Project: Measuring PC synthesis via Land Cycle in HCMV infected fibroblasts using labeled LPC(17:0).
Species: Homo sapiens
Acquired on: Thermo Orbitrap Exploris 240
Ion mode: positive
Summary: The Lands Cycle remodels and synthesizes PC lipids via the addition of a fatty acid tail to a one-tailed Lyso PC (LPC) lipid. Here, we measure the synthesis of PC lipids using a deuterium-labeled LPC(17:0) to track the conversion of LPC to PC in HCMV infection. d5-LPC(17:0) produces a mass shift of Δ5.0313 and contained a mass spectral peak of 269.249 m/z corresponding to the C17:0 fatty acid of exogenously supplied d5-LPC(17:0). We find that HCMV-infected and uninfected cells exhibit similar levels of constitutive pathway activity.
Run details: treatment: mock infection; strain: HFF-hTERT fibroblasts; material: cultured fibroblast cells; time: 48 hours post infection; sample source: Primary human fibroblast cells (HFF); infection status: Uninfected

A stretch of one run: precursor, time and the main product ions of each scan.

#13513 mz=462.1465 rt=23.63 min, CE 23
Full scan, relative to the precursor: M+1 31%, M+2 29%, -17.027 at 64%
# m/e|RA
99.9811|0.92
129.9608|0.94
143.9944|0.91
161.8756|0.91
176.9625|0.81
209.1653|0.78
217.9896|1.00
222.1597|0.87
223.0950|0.80

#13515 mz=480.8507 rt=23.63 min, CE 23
# m/e|RA
62.9535|0.86
108.1324|0.84
178.1125|0.80
192.1334|0.82
282.9047|0.94
350.8916|1.00

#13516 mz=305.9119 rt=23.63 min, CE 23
# m/e|RA
64.0694|0.48
65.9975|0.55
75.9818|0.65
92.0888|0.50
94.8987|0.53
202.0890|1.00
233.7744|0.55

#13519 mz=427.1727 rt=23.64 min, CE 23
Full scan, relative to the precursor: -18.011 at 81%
# m/e|RA
59.9042|0.19
70.9724|0.19
216.8922|0.20
218.0071|0.21
270.1752|0.24
427.1727|1.00

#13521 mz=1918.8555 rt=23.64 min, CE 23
# m/e|RA
288.5533|0.76
666.4583|0.85
1809.5598|1.00

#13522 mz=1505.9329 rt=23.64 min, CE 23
# m/e|RA
260.3837|0.88
419.9787|0.82
439.4233|0.78
467.9145|0.76
475.5174|0.87
538.9600|0.76
549.5474|0.76
1100.4924|1.00
1365.8759|0.99

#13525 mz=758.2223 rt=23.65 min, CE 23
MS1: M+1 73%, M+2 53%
# m/e|RA
80.9480|0.06
149.0450|0.09
167.0555|0.08
202.0659|0.07
202.0888|0.09
221.0849|0.18
225.0429|0.11
239.0955|0.16
281.0514|0.38
295.1033|0.07
299.0617|1.00
299.0818|0.08
341.0198|0.08
355.0695|0.44
359.0289|0.35
415.0370|0.40
429.0888|0.73
503.1069|0.57

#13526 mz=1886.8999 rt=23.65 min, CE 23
# m/e|RA
150.1210|0.52
156.2139|0.60
162.3549|0.59
202.0889|1.00
296.3743|0.56
776.1387|0.58
1015.0125|0.62
1527.7321|0.57
1643.6625|0.71
1821.3037|0.63

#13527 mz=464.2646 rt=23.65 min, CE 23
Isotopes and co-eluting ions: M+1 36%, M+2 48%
# m/e|RA
66.0739|0.95
74.9949|1.00
142.0393|0.87
198.0377|0.91

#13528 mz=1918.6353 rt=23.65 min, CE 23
# m/e|RA
230.7938|0.95
519.7914|0.74
787.5747|0.84
1153.6173|0.85
1774.4640|1.00

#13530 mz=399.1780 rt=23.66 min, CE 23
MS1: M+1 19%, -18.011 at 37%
# m/e|RA
99.8677|0.02
118.1031|0.03
143.8151|0.02
399.1777|1.00

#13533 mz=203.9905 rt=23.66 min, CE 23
# m/e|RA
57.9935|0.13
72.9044|0.14
203.9908|1.00

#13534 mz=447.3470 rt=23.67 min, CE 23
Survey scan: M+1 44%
# m/e|RA
131.8886|0.74
170.9013|0.74
198.8587|0.87
357.1815|0.83
376.0177|0.88
429.1439|1.00

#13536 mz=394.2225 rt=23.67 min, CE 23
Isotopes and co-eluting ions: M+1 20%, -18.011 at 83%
# m/e|RA
57.0564|1.00
93.8612|0.89
120.0722|0.96
189.8748|0.85
224.2194|0.83
235.2573|0.91
269.9126|0.90
300.2130|0.87

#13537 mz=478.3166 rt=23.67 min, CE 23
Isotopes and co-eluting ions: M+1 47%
# m/e|RA
51.0163|0.92
89.1041|0.88
105.9886|0.88
254.1457|0.92
322.6916|0.95
375.1280|1.00
437.8744|0.94

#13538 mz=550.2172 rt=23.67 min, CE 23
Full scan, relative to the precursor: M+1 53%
# m/e|RA
117.9744|0.84
133.0465|0.95
141.8240|1.00
192.1399|0.92
285.9257|0.94
425.2934|0.88
526.9501|0.98

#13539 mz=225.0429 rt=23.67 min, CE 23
# m/e|RA
144.0286|0.48
225.0432|1.00

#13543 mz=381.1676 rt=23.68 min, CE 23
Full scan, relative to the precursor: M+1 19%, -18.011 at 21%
# m/e|RA
90.9479|0.08
108.0819|0.06
142.0183|0.09
198.7930|0.07
268.9984|0.08
373.1966|0.06
381.1674|1.00

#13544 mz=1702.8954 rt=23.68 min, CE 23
# m/e|RA
161.0265|0.89
174.4391|0.89
212.0362|0.77
444.7533|0.85
718.3196|1.00
781.5588|0.98
804.3846|0.81
822.0241|0.90
1102.6389|0.79
1246.1696|0.89
1567.7875|0.90

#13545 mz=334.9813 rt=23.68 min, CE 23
# m/e|RA
55.6204|0.85
62.2020|0.94
73.2052|0.89
82.1757|0.87
98.7629|0.89
121.9395|0.85
148.5651|0.77
171.4070|0.89
188.4502|0.80
197.3717|0.79
203.0697|0.96
244.3611|1.00

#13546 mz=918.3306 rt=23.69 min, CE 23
# m/e|RA
189.2231|0.88
230.2253|0.77
275.3028|0.78
334.3010|0.94
338.7221|0.89
469.0494|1.00
597.1161|0.84
641.5511|0.89
909.8893|0.97

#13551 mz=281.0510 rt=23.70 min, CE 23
# m/e|RA
88.1208|0.46
124.9908|0.50
129.0809|0.50
202.0657|0.98
273.8359|0.53
281.0520|1.00

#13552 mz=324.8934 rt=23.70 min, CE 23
# m/e|RA
67.8941|0.81
91.1051|0.83
107.8653|1.00
176.0587|0.87
182.0223|0.82
268.9929|0.88
274.9164|0.87

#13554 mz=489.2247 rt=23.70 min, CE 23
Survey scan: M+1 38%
# m/e|RA
58.0251|0.07
174.7960|0.08
380.0588|0.08
418.9965|0.09
489.2247|1.00

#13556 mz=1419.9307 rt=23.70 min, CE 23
# m/e|RA
156.0795|0.95
192.9493|0.77
308.1450|0.90
490.7002|0.85
630.2496|0.84
855.1973|0.92
908.2637|0.91
942.7936|1.00
993.9608|0.91
1279.2408|0.85
1406.5693|0.85

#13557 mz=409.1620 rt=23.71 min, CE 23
# m/e|RA
65.9462|0.28
139.1261|0.36
153.9530|0.30
230.2409|0.33
360.4471|0.31
409.1612|1.00

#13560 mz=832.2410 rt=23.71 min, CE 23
# m/e|RA
123.1669|0.10
161.1808|0.11
202.0888|0.19
204.8523|0.11
221.0845|0.17
239.0951|0.26
281.0507|0.13
299.0622|0.44
307.7565|0.11
355.0704|1.00
415.0373|0.14
429.0885|0.18
494.9717|0.11
503.1082|0.23
690.7244|0.11

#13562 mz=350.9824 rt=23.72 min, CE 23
# m/e|RA
69.0789|0.18
84.9860|0.18
90.9767|1.00
214.9178|0.17
220.9347|0.38
282.9052|0.82
300.9149|0.22
326.7996|0.16

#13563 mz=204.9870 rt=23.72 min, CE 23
# m/e|RA
63.0049|0.09
84.9597|0.11
159.0556|0.11
204.9871|1.00

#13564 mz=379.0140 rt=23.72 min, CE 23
# m/e|RA
60.0150|1.00
65.8832|0.92
76.0078|0.87
310.8054|0.93
347.2806|0.98

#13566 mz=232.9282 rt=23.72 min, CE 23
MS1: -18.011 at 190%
# m/e|RA
112.0157|0.62
222.8044|0.70
232.9285|1.00

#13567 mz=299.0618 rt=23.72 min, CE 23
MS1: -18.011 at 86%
# m/e|RA
53.4964|0.77
56.5149|0.87
84.8713|0.76
103.5759|1.00
103.6071|0.93
105.2103|0.90
185.4570|0.91
189.7099|0.78
263.3288|0.74

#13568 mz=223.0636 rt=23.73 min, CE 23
# m/e|RA
83.9286|0.13
128.0075|0.12
197.9086|0.13
223.0641|1.00

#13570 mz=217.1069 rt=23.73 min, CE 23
# m/e|RA
75.0824|0.20
91.9018|0.16
155.0708|0.24
182.8521|0.17
217.1069|1.00

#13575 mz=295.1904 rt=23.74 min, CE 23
# m/e|RA
71.9203|0.51
79.9899|0.49
164.9208|1.00
225.0342|0.59

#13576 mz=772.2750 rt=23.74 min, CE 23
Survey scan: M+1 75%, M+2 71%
# m/e|RA
90.9767|0.90
295.1027|1.00
601.0437|0.91
641.3863|0.77

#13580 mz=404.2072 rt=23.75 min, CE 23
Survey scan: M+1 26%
# m/e|RA
60.9488|0.99
85.8709|0.90
105.9958|0.91
284.2845|1.00
298.9710|0.91

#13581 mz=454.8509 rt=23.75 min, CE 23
# m/e|RA
65.8863|0.97
120.1329|0.92
125.0093|0.90
180.2206|0.92
183.0551|0.97
285.9234|0.92
388.1022|1.00

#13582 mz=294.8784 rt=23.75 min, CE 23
# m/e|RA
62.2855|0.62
114.4630|0.51
123.3093|0.52
155.0819|0.53
164.9207|0.90
202.0656|1.00

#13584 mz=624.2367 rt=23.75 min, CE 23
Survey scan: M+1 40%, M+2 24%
# m/e|RA
74.9614|1.00
90.0505|0.80
100.9761|0.95
132.8976|0.75
474.5394|0.92
491.0332|0.85

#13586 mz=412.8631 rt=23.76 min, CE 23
# m/e|RA
206.7962|0.49
282.9058|1.00
322.2312|0.54

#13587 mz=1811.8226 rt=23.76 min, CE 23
# m/e|RA
195.6321|0.79
234.4908|0.86
241.3292|0.94
249.9333|0.87
324.0186|0.83
341.4126|0.87
470.9079|0.94
554.0347|0.89
770.2920|0.81
869.5604|0.83
919.4709|1.00
1148.3440|0.97
1217.1613|0.99

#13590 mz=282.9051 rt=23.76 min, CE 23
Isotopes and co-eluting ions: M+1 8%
# m/e|RA
97.9134|0.50
202.0657|1.00
258.0954|0.50

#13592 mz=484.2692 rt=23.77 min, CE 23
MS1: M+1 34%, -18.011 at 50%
# m/e|RA
106.8862|0.36
133.0864|0.36
144.0618|0.32
147.0256|0.33
225.1945|0.35
270.1278|0.31
357.2153|0.35
401.9559|0.39
484.2745|1.00

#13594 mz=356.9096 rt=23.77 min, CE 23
# m/e|RA
56.9576|0.86
57.0562|1.00
68.0466|0.93
290.3505|0.93
306.8732|0.93

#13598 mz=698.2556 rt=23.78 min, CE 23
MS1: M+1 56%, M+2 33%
# m/e|RA
76.9055|0.48
86.8708|0.41
199.7636|0.46
219.0684|0.50
221.0846|0.56
239.0951|1.00
295.1031|0.89
302.7826|0.40
304.1381|0.58
320.1880|0.41
369.1210|0.83
414.7065|0.45
539.1620|0.44

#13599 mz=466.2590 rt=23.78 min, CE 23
# m/e|RA
55.0712|1.00
92.1286|0.79
137.9760|0.97
167.1188|0.89
256.0897|0.87
340.8363|0.91
357.7636|0.76

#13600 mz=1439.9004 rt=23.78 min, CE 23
# m/e|RA
202.0658|1.00
423.0422|0.69
469.0381|0.69
800.0046|0.64
876.3588|0.70
1196.3348|0.83

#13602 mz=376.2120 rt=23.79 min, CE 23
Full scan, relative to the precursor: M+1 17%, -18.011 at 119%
# m/e|RA
60.0142|0.94
89.9049|0.81
125.9705|1.00
131.1077|0.76
279.7974|0.91

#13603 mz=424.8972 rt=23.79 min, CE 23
# m/e|RA
51.0498|0.68
164.9483|0.85
167.8473|0.80
183.1672|0.71
272.2794|0.77
356.8473|1.00

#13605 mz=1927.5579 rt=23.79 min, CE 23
# m/e|RA
177.6603|0.68
202.0889|1.00
203.6430|0.56
536.9582|0.59
1343.6743|0.59
1628.0526|0.55
1718.9353|0.79
1814.0563|0.57

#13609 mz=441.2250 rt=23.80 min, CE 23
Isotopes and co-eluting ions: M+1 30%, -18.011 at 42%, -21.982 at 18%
# m/e|RA
65.9201|0.04
81.0168|0.04
134.1328|0.04
138.0841|0.04
154.8812|0.04
164.9265|0.04
167.9360|0.04
186.0092|0.04
203.0852|0.19
219.9516|0.04
265.1422|0.04
335.8560|0.05
441.2243|1.00

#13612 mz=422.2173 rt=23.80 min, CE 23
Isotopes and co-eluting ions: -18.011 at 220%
# m/e|RA
96.6835|0.74
106.9959|0.68
109.3066|1.00
109.4261|0.74
110.4341|0.71
128.2942|0.80
222.7849|0.73
236.1152|0.75

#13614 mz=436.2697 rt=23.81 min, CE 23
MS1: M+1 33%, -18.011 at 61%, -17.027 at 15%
# m/e|RA
60.9210|0.79
65.0802|0.74
98.8696|0.77
154.1546|0.76
183.1958|0.79
249.2752|1.00

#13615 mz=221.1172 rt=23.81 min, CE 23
# m/e|RA
84.8988|0.08
90.6439|0.07
90.9767|0.51
93.4107|0.07
221.1172|1.00

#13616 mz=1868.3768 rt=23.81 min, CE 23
# m/e|RA
290.5492|0.99
300.6246|0.82
316.9757|0.75
347.5936|0.84
408.4202|0.90
582.6122|0.86
706.2728|0.90
847.2950|1.00
1091.2971|0.93

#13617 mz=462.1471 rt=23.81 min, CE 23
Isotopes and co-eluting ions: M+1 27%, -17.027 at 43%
# m/e|RA
51.0992|0.98
53.6602|0.93
76.0571|0.82
83.8612|0.89
93.8170|0.94
100.4851|0.86
119.5493|1.00
119.7878|0.94
132.2019|1.00
228.5112|0.98

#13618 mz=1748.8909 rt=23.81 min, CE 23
# m/e|RA
160.5915|0.77
163.1346|0.83
168.3487|0.86
188.6057|0.78
208.4084|0.79
235.6288|0.76
411.4600|0.83
936.5780|0.74
946.4456|0.82
948.3726|0.80
1106.8313|1.00

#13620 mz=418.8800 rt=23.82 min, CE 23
# m/e|RA
50.0129|1.00
53.9903|0.97
61.9194|0.89
165.1951|0.85
405.4978|0.92

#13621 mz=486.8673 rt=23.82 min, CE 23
# m/e|RA
81.1070|0.96
104.1223|0.98
132.9111|1.00
261.9567|0.87
